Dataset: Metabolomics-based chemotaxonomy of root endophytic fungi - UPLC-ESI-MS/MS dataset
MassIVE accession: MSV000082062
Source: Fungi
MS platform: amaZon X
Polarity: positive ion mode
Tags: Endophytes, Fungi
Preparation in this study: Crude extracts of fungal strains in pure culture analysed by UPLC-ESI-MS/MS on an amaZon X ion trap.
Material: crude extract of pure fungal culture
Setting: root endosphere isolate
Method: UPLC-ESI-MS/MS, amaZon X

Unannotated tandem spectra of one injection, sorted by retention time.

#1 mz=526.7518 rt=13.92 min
```text
mz 252.296 intensity 14
mz 264.162 intensity 14
mz 270.245 intensity 1000
mz 271.234 intensity 147
mz 282.258 intensity 71
mz 283.201 intensity 17
mz 300.256 intensity 153
mz 301.292 intensity 35
mz 508.436 intensity 78
mz 509.475 intensity 33
```

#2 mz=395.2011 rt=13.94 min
```text
mz 251.175 intensity 347
mz 268.151 intensity 203
mz 269.183 intensity 423
mz 283.196 intensity 163
mz 293.168 intensity 448
mz 307.220 intensity 250
mz 311.185 intensity 1000
mz 312.244 intensity 201
mz 377.260 intensity 918
mz 378.253 intensity 268
```

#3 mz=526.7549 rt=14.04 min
```text
mz 240.993 intensity 16
mz 267.164 intensity 47
mz 269.034 intensity 20
mz 270.223 intensity 1000
mz 271.254 intensity 209
mz 282.244 intensity 65
mz 300.278 intensity 116
mz 301.224 intensity 43
mz 508.439 intensity 62
mz 510.116 intensity 16
```

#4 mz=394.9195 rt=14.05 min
```text
mz 183.135 intensity 57
mz 251.116 intensity 83
mz 253.142 intensity 1000
mz 254.168 intensity 200
mz 269.150 intensity 92
mz 293.165 intensity 73
mz 311.157 intensity 80
mz 375.276 intensity 205
mz 376.246 intensity 63
mz 377.248 intensity 106
```

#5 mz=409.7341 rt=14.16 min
```text
mz 257.155 intensity 239
mz 269.214 intensity 315
mz 283.100 intensity 351
mz 285.136 intensity 1000
mz 286.108 intensity 197
mz 339.146 intensity 281
mz 353.234 intensity 208
mz 391.286 intensity 628
mz 392.263 intensity 292
mz 393.222 intensity 306
```

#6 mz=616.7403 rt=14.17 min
```text
mz 282.236 intensity 92
mz 300.252 intensity 283
mz 301.273 intensity 75
mz 317.151 intensity 129
mz 318.210 intensity 71
mz 319.213 intensity 71
mz 360.243 intensity 1000
mz 361.288 intensity 287
mz 598.476 intensity 172
mz 599.622 intensity 89
```

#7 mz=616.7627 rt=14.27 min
```text
mz 282.303 intensity 206
mz 300.330 intensity 256
mz 317.201 intensity 298
mz 318.329 intensity 144
mz 319.163 intensity 440
mz 360.276 intensity 1000
mz 361.260 intensity 257
mz 597.316 intensity 323
mz 598.417 intensity 277
mz 599.375 intensity 320
```

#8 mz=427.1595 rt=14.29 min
```text
mz 301.134 intensity 188
mz 327.228 intensity 342
mz 365.170 intensity 146
mz 381.269 intensity 623
mz 382.300 intensity 119
mz 384.131 intensity 193
mz 407.265 intensity 1000
mz 408.286 intensity 344
mz 409.275 intensity 294
mz 411.176 intensity 124
```

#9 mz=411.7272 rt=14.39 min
```text
mz 251.122 intensity 46
mz 267.144 intensity 67
mz 268.112 intensity 83
mz 269.127 intensity 180
mz 309.118 intensity 43
mz 323.185 intensity 47
mz 335.219 intensity 47
mz 375.271 intensity 37
mz 393.249 intensity 1000
mz 394.233 intensity 242
```

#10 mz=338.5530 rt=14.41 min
```text
mz 121.110 intensity 92
mz 135.118 intensity 209
mz 163.202 intensity 102
mz 191.168 intensity 106
mz 219.199 intensity 103
mz 233.200 intensity 93
mz 303.282 intensity 1000
mz 304.303 intensity 300
mz 321.261 intensity 991
mz 322.314 intensity 235
```

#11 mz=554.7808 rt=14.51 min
```text
mz 282.215 intensity 32
mz 283.343 intensity 34
mz 298.283 intensity 1000
mz 299.296 intensity 193
mz 300.192 intensity 162
mz 300.317 intensity 29
mz 301.220 intensity 52
mz 419.268 intensity 14
mz 536.437 intensity 52
mz 537.471 intensity 14
```

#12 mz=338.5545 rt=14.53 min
```text
mz 135.165 intensity 88
mz 177.209 intensity 144
mz 239.007 intensity 82
mz 263.056 intensity 87
mz 303.287 intensity 626
mz 304.325 intensity 152
mz 305.163 intensity 547
mz 306.150 intensity 120
mz 321.305 intensity 1000
mz 322.204 intensity 186
```
